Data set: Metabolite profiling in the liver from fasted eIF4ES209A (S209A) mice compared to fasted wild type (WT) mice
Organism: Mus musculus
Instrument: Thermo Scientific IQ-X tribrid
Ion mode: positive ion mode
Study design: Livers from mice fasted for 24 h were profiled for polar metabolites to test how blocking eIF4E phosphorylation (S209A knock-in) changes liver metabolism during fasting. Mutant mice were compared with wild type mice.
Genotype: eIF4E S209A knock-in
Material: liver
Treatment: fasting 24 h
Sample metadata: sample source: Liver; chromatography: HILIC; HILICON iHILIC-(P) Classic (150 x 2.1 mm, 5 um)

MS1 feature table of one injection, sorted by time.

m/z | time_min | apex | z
245.113 | 3.00 | 1.7e5 | -
215.103 | 3.00 | 1.1e5 | -
255.098 | 3.00 | 6.5e4 | -
171.116 | 3.00 | 6.3e4 | -
258.170 | 3.00 | 5.6e4 | -
298.347 | 3.00 | 4.1e4 | -
227.103 | 3.00 | 3.9e4 | -
151.087 | 3.00 | 3.8e4 | -
104.072 | 3.00 | 3.6e4 | -
278.114 | 3.00 | 3.3e4 | -
129.102 | 3.00 | 2.7e4 | -
186.076 | 3.00 | 2.6e4 | -
193.002 | 3.03 | 7.6e4 | -
290.142 | 3.03 | 7.2e4 | -
294.145 | 3.03 | 6.4e4 | -
174.128 | 3.03 | 5.0e4 | -
288.106 | 3.03 | 4.5e4 | -
116.107 | 3.03 | 2.6e4 | -
656.253 | 3.03 | 2.4e4 | -
100.076 | 3.06 | 2.2e5 | -
160.097 | 3.06 | 2.0e5 | -
142.086 | 3.06 | 2.0e5 | -
312.193 | 3.06 | 1.6e5 | 1
113.071 | 3.06 | 1.3e5 | -
210.135 | 3.06 | 1.0e5 | -
128.071 | 3.06 | 8.9e4 | -
212.086 | 3.06 | 8.5e4 | -
428.389 | 3.06 | 3.7e4 | -
117.066 | 3.06 | 3.7e4 | -
340.394 | 3.06 | 3.7e4 | -
431.408 | 3.06 | 3.1e4 | -
212.080 | 3.06 | 3.1e4 | -
229.118 | 3.06 | 3.0e4 | -
130.159 | 3.06 | 2.9e4 | -
254.140 | 3.06 | 2.6e4 | -
372.320 | 3.06 | 2.5e4 | -
130.086 | 3.08 | 2.3e5 | 1
191.049 | 3.08 | 8.9e4 | -
112.076 | 3.08 | 7.6e4 | -
176.038 | 3.08 | 4.8e4 | -
405.200 | 3.08 | 4.1e4 | -
127.050 | 3.08 | 4.1e4 | -
279.159 | 3.08 | 3.4e4 | -
139.087 | 3.08 | 3.2e4 | -
145.097 | 3.08 | 3.0e4 | -
180.088 | 3.08 | 2.6e4 | -
368.353 | 3.11 | 1.6e5 | 1
304.212 | 3.11 | 1.4e5 | 1
366.337 | 3.11 | 1.2e5 | 1
279.134 | 3.11 | 7.6e4 | -
271.167 | 3.11 | 7.3e4 | -
297.160 | 3.11 | 5.9e4 | -
157.097 | 3.11 | 5.8e4 | -
333.169 | 3.11 | 5.1e4 | -
149.023 | 3.11 | 4.4e4 | -
144.138 | 3.11 | 4.1e4 | -
250.988 | 3.11 | 3.6e4 | -
194.997 | 3.11 | 3.6e4 | -
155.082 | 3.11 | 3.4e4 | -
243.134 | 3.11 | 3.4e4 | -
184.061 | 3.11 | 3.1e4 | -
345.145 | 3.11 | 3.0e4 | -
312.363 | 3.11 | 3.0e4 | -
242.150 | 3.11 | 2.5e4 | -
395.203 | 3.11 | 2.5e4 | -
246.145 | 3.13 | 2.5e5 | 1
100.112 | 3.13 | 1.8e5 | 1
604.327 | 3.13 | 1.4e5 | -
199.108 | 3.13 | 1.3e5 | -
254.118 | 3.13 | 1.2e5 | 1
86.096 | 3.13 | 1.0e5 | -
253.119 | 3.13 | 9.4e4 | -
157.170 | 3.13 | 6.7e4 | -
76.039 | 3.13 | 6.5e4 | -
316.151 | 3.13 | 6.4e4 | -
202.071 | 3.13 | 5.6e4 | -
194.067 | 3.13 | 4.4e4 | -
328.212 | 3.13 | 3.1e4 | -
423.085 | 3.13 | 3.0e4 | -
236.092 | 3.13 | 3.0e4 | -
244.118 | 3.13 | 2.7e4 | -
365.193 | 3.13 | 2.6e4 | -
378.131 | 3.13 | 2.4e4 | -
234.134 | 3.15 | 2.7e5 | 1
216.123 | 3.15 | 1.1e5 | -
332.332 | 3.15 | 1.0e5 | 1
115.075 | 3.15 | 8.1e4 | -
186.129 | 3.15 | 6.6e4 | -
127.073 | 3.15 | 3.7e4 | -
168.033 | 3.15 | 3.3e4 | -
401.103 | 3.15 | 3.3e4 | -
244.191 | 3.15 | 2.4e4 | -
196.064 | 3.18 | 7.9e4 | -
252.109 | 3.18 | 4.8e4 | -
176.092 | 3.18 | 4.4e4 | -
190.015 | 3.18 | 3.1e4 | -
211.997 | 3.18 | 2.7e4 | -
126.022 | 3.18 | 2.7e4 | -
206.118 | 3.18 | 2.6e4 | -
302.197 | 3.20 | 3.2e5 | 1
137.046 | 3.20 | 1.8e5 | -
298.140 | 3.20 | 9.0e4 | -
342.337 | 3.20 | 7.7e4 | 1
204.087 | 3.20 | 2.5e4 | -
463.194 | 3.20 | 2.4e4 | -
144.066 | 3.23 | 3.2e5 | -
150.113 | 3.23 | 3.0e5 | -
274.111 | 3.23 | 2.9e4 | -
118.123 | 3.25 | 2.2e5 | -
173.067 | 3.25 | 3.5e4 | -
182.056 | 3.25 | 2.9e4 | -
98.060 | 3.25 | 2.4e4 | -
202.108 | 3.30 | 1.9e5 | -
221.116 | 3.30 | 4.3e4 | -
340.322 | 3.30 | 4.2e4 | -
286.104 | 3.30 | 3.3e4 | -
242.100 | 3.33 | 3.6e5 | 1
85.076 | 3.33 | 2.0e5 | -
90.055 | 3.33 | 1.1e5 | -
103.087 | 3.33 | 9.8e4 | -
154.061 | 3.33 | 6.4e4 | -
184.097 | 3.33 | 5.9e4 | -
122.071 | 3.33 | 3.9e4 | -
142.097 | 3.33 | 2.8e4 | -
98.071 | 3.35 | 2.9e5 | -
332.152 | 3.35 | 1.0e5 | -
241.093 | 3.35 | 5.2e4 | -
258.279 | 3.35 | 2.9e4 | -
331.155 | 3.35 | 2.7e4 | -
203.110 | 3.38 | 3.2e5 | 1
284.332 | 3.38 | 2.6e5 | 1
254.106 | 3.38 | 7.8e4 | -
264.144 | 3.38 | 6.6e4 | -
280.155 | 3.38 | 5.5e4 | -
237.091 | 3.38 | 4.3e4 | -
246.134 | 3.38 | 3.4e4 | -
274.202 | 3.38 | 2.9e4 | -
258.074 | 3.38 | 2.8e4 | -
210.088 | 3.38 | 2.7e4 | -
239.103 | 3.41 | 1.7e5 | -
178.090 | 3.41 | 2.9e4 | -
203.103 | 3.46 | 1.9e5 | 1
125.071 | 3.48 | 3.1e5 | 1
270.316 | 3.48 | 2.0e5 | 1
99.055 | 3.48 | 1.7e5 | -
400.245 | 3.48 | 1.5e5 | 1
310.202 | 3.48 | 1.0e5 | -
151.062 | 3.48 | 8.9e4 | -
283.140 | 3.48 | 8.1e4 | -
224.128 | 3.48 | 3.6e4 | -
283.104 | 3.48 | 3.5e4 | -
202.015 | 3.48 | 3.2e4 | -
165.991 | 3.48 | 3.2e4 | -
91.095 | 3.48 | 2.7e4 | -
289.140 | 3.48 | 2.6e4 | -
284.134 | 3.48 | 2.5e4 | -
198.087 | 3.48 | 2.4e4 | -
288.181 | 3.51 | 2.5e5 | 1
423.184 | 3.51 | 2.0e5 | 1
239.139 | 3.51 | 1.6e5 | -
250.119 | 3.51 | 1.5e5 | -
257.150 | 3.51 | 1.4e5 | 1
365.208 | 3.51 | 1.4e5 | 1
253.093 | 3.51 | 1.4e5 | -
178.053 | 3.51 | 1.2e5 | -
194.154 | 3.51 | 1.2e5 | 1
212.165 | 3.51 | 1.0e5 | 1
446.400 | 3.51 | 9.9e4 | 1
383.219 | 3.51 | 9.7e4 | -
313.176 | 3.51 | 9.5e4 | 1
278.117 | 3.51 | 9.4e4 | -
111.092 | 3.51 | 7.6e4 | -
304.300 | 3.51 | 7.0e4 | 1
241.155 | 3.51 | 5.7e4 | -
283.129 | 3.51 | 5.7e4 | -
193.134 | 3.51 | 5.6e4 | -
444.384 | 3.51 | 3.8e4 | -
486.282 | 3.51 | 3.7e4 | -
315.158 | 3.51 | 3.6e4 | -
325.213 | 3.51 | 3.5e4 | -
413.103 | 3.51 | 3.2e4 | -
323.145 | 3.51 | 3.1e4 | -
408.312 | 3.51 | 3.1e4 | -
145.134 | 3.51 | 3.0e4 | -
430.390 | 3.51 | 3.0e4 | -
418.281 | 3.51 | 3.0e4 | -
244.155 | 3.51 | 2.9e4 | -
308.186 | 3.51 | 2.9e4 | -
193.064 | 3.51 | 2.7e4 | -
208.108 | 3.51 | 2.6e4 | -
206.102 | 3.51 | 2.5e4 | -
123.079 | 3.53 | 6.1e4 | -
174.113 | 3.53 | 4.2e4 | -
249.135 | 3.53 | 2.8e4 | -
265.166 | 3.53 | 2.5e4 | -
98.071 | 3.56 | 1.8e5 | -
85.076 | 3.56 | 9.9e4 | -
239.114 | 3.56 | 6.6e4 | -
103.087 | 3.56 | 4.9e4 | -
245.150 | 3.59 | 8.5e4 | -
206.048 | 3.59 | 3.3e4 | -
233.067 | 3.59 | 3.1e4 | -
240.113 | 3.59 | 2.7e4 | -
273.060 | 3.61 | 1.1e5 | -
289.034 | 3.61 | 9.7e4 | -
188.038 | 3.61 | 6.1e4 | -
354.141 | 3.61 | 5.9e4 | -
256.300 | 3.61 | 5.4e4 | -
373.275 | 3.61 | 4.3e4 | -
296.135 | 3.61 | 3.9e4 | -
252.048 | 3.61 | 2.6e4 | -
266.139 | 3.64 | 1.5e5 | 1
146.081 | 3.64 | 7.1e4 | -
242.114 | 3.64 | 5.2e4 | -
218.121 | 3.64 | 4.7e4 | -
160.133 | 3.66 | 1.7e5 | -
230.248 | 3.66 | 1.4e5 | 1
402.337 | 3.66 | 9.0e4 | -
416.353 | 3.66 | 2.9e4 | -
216.067 | 3.66 | 2.8e4 | -
247.155 | 3.66 | 2.5e4 | -
207.080 | 3.69 | 3.8e5 | 1
233.113 | 3.69 | 7.7e4 | -
226.119 | 3.69 | 3.9e4 | -
114.128 | 3.69 | 3.2e4 | -
451.211 | 3.69 | 3.1e4 | -
209.140 | 3.69 | 3.1e4 | -
156.066 | 3.72 | 6.7e4 | -
189.069 | 3.72 | 4.1e4 | -
70.065 | 3.72 | 2.4e4 | -
176.092 | 3.74 | 8.2e4 | -
217.118 | 3.74 | 3.8e4 | -
185.165 | 3.74 | 3.3e4 | -
146.027 | 3.74 | 2.5e4 | -
174.076 | 3.74 | 2.4e4 | -
148.060 | 3.77 | 5.6e4 | -
234.134 | 3.77 | 5.3e4 | -
242.284 | 3.77 | 5.2e4 | -
210.080 | 3.77 | 3.9e4 | -
173.081 | 3.77 | 3.2e4 | -
252.108 | 3.79 | 1.5e5 | -
232.141 | 3.79 | 7.9e4 | -
245.095 | 3.79 | 5.2e4 | -
401.115 | 3.79 | 4.2e4 | -
274.090 | 3.79 | 4.2e4 | -
247.148 | 3.79 | 3.7e4 | -
130.086 | 3.82 | 2.7e5 | -
136.058 | 3.82 | 9.6e4 | -
238.094 | 3.82 | 4.9e4 | -
233.152 | 3.82 | 3.6e4 | -
294.100 | 3.82 | 3.0e4 | -
268.082 | 3.84 | 2.2e5 | -
266.089 | 3.84 | 1.4e5 | -
268.077 | 3.84 | 1.2e5 | -
284.099 | 3.84 | 1.1e5 | -
268.141 | 3.84 | 7.5e4 | -
290.086 | 3.84 | 5.6e4 | -
85.076 | 3.84 | 5.5e4 | -
332.024 | 3.84 | 4.7e4 | -
460.175 | 3.84 | 4.2e4 | -
126.103 | 3.84 | 4.0e4 | -
323.197 | 3.84 | 3.6e4 | -
404.353 | 3.84 | 3.1e4 | -
403.341 | 3.84 | 3.0e4 | -
167.101 | 3.84 | 3.0e4 | -
322.213 | 3.84 | 2.7e4 | -
122.071 | 3.84 | 2.7e4 | -
439.102 | 3.84 | 2.5e4 | -
112.051 | 3.87 | 3.0e5 | -
328.139 | 3.87 | 1.9e5 | 1
461.182 | 3.87 | 1.7e5 | -
330.026 | 3.87 | 1.1e5 | -
214.100 | 3.87 | 9.6e4 | -
215.139 | 3.87 | 8.6e4 | -
304.212 | 3.87 | 6.6e4 | -
210.134 | 3.87 | 6.0e4 | -
822.943 | 3.87 | 5.5e4 | 2
248.164 | 3.87 | 5.4e4 | -
310.129 | 3.87 | 5.1e4 | -
269.261 | 3.87 | 4.9e4 | -
261.144 | 3.87 | 4.7e4 | -
266.954 | 3.87 | 4.6e4 | -
258.108 | 3.90 | 1.5e5 | -
212.105 | 3.90 | 9.0e4 | -
195.088 | 3.90 | 6.9e4 | -
180.102 | 3.90 | 4.8e4 | -
109.076 | 3.90 | 4.4e4 | -
100.039 | 3.90 | 3.8e4 | -
265.104 | 3.90 | 3.8e4 | -
288.156 | 3.90 | 2.4e4 | -
137.059 | 3.92 | 2.1e5 | -
347.150 | 3.92 | 1.4e5 | -
136.068 | 3.92 | 1.0e5 | -
201.052 | 3.92 | 4.6e4 | -
136.070 | 3.92 | 4.4e4 | -
212.111 | 3.92 | 4.1e4 | -
402.358 | 3.92 | 2.7e4 | -
160.043 | 3.92 | 2.5e4 | -
255.098 | 3.95 | 8.0e4 | -
371.168 | 3.95 | 6.0e4 | -
142.063 | 3.95 | 5.0e4 | -
253.118 | 3.95 | 4.8e4 | -
114.055 | 3.97 | 2.3e5 | -
200.092 | 3.97 | 3.6e4 | -
179.093 | 3.97 | 3.0e4 | -
186.087 | 4.00 | 9.6e4 | -
159.076 | 4.00 | 3.9e4 | -
174.076 | 4.00 | 3.9e4 | -
351.177 | 4.00 | 3.7e4 | -
258.170 | 4.00 | 2.9e4 | -
175.108 | 4.00 | 2.9e4 | -
88.076 | 4.03 | 3.5e5 | -
114.068 | 4.03 | 2.1e5 | -
115.063 | 4.03 | 1.8e5 | -
114.070 | 4.03 | 1.6e5 | -
136.048 | 4.03 | 6.7e4 | -
114.074 | 4.03 | 3.8e4 | -
307.144 | 4.03 | 3.0e4 | -
114.072 | 4.05 | 5.7e4 | -
134.027 | 4.05 | 2.8e4 | -
162.076 | 4.08 | 1.6e5 | -
181.053 | 4.08 | 2.9e4 | -
460.379 | 4.08 | 2.6e4 | -
269.125 | 4.10 | 7.3e4 | -
206.060 | 4.10 | 5.9e4 | -
164.038 | 4.10 | 5.4e4 | -
332.188 | 4.10 | 4.8e4 | -
209.103 | 4.10 | 3.1e4 | -
126.066 | 4.13 | 1.6e5 | -
231.098 | 4.13 | 1.6e5 | -
144.066 | 4.13 | 1.4e5 | -
253.080 | 4.13 | 3.7e4 | -
169.097 | 4.15 | 2.6e5 | 1
152.071 | 4.15 | 5.1e4 | -
229.118 | 4.15 | 3.8e4 | -
127.073 | 4.15 | 3.2e4 | -
618.306 | 4.15 | 3.0e4 | -
201.087 | 4.15 | 2.9e4 | -
276.109 | 4.15 | 2.6e4 | -
130.123 | 4.18 | 2.9e5 | 1
250.129 | 4.18 | 8.6e4 | -
487.215 | 4.18 | 6.4e4 | -
352.125 | 4.18 | 5.6e4 | -
258.145 | 4.18 | 5.6e4 | -
242.114 | 4.18 | 5.4e4 | -
334.114 | 4.18 | 5.4e4 | -
350.122 | 4.18 | 5.3e4 | -
248.150 | 4.18 | 4.7e4 | -
305.171 | 4.18 | 4.6e4 | -
315.158 | 4.18 | 4.2e4 | -
232.064 | 4.18 | 3.7e4 | -
293.075 | 4.18 | 3.7e4 | -
254.112 | 4.18 | 3.2e4 | -
196.080 | 4.18 | 2.9e4 | -
236.113 | 4.18 | 2.5e4 | -
130.061 | 4.21 | 3.8e5 | -
232.129 | 4.21 | 3.7e5 | 1
276.181 | 4.21 | 3.4e5 | 1
185.627 | 4.21 | 2.9e5 | -
146.118 | 4.21 | 2.9e5 | 1
139.098 | 4.21 | 2.6e5 | 1
112.087 | 4.21 | 2.3e5 | -
576.295 | 4.21 | 2.2e5 | 1
113.035 | 4.21 | 1.9e5 | -
87.055 | 4.21 | 9.4e4 | -
212.086 | 4.21 | 9.1e4 | -
211.023 | 4.21 | 8.5e4 | -
381.188 | 4.21 | 6.9e4 | -
139.050 | 4.21 | 6.6e4 | -
330.174 | 4.21 | 5.9e4 | -
156.077 | 4.21 | 4.6e4 | -
212.080 | 4.21 | 3.8e4 | -
415.172 | 4.21 | 3.6e4 | -
215.103 | 4.21 | 3.5e4 | -
620.321 | 4.21 | 3.4e4 | -
174.113 | 4.21 | 3.3e4 | -
504.238 | 4.21 | 3.2e4 | -
316.103 | 4.21 | 2.7e4 | -
374.106 | 4.21 | 2.5e4 | -
192.102 | 4.21 | 2.4e4 | -
427.140 | 4.23 | 2.7e5 | 1
207.113 | 4.23 | 2.2e5 | 1
195.049 | 4.23 | 1.5e5 | -
162.022 | 4.23 | 1.5e5 | -
239.103 | 4.23 | 1.3e5 | -
157.061 | 4.23 | 1.2e5 | -
138.055 | 4.23 | 9.3e4 | -
186.076 | 4.23 | 5.4e4 | -
316.137 | 4.23 | 5.2e4 | -
194.048 | 4.23 | 4.9e4 | -
275.075 | 4.23 | 4.8e4 | -
228.123 | 4.23 | 4.8e4 | -
348.071 | 4.23 | 3.9e4 | -
264.196 | 4.23 | 3.7e4 | -
602.311 | 4.23 | 3.6e4 | -
348.239 | 4.23 | 2.7e4 | -
173.129 | 4.26 | 1.9e5 | -
274.165 | 4.26 | 1.3e5 | 1
445.166 | 4.26 | 8.7e4 | 1
203.103 | 4.26 | 8.4e4 | -
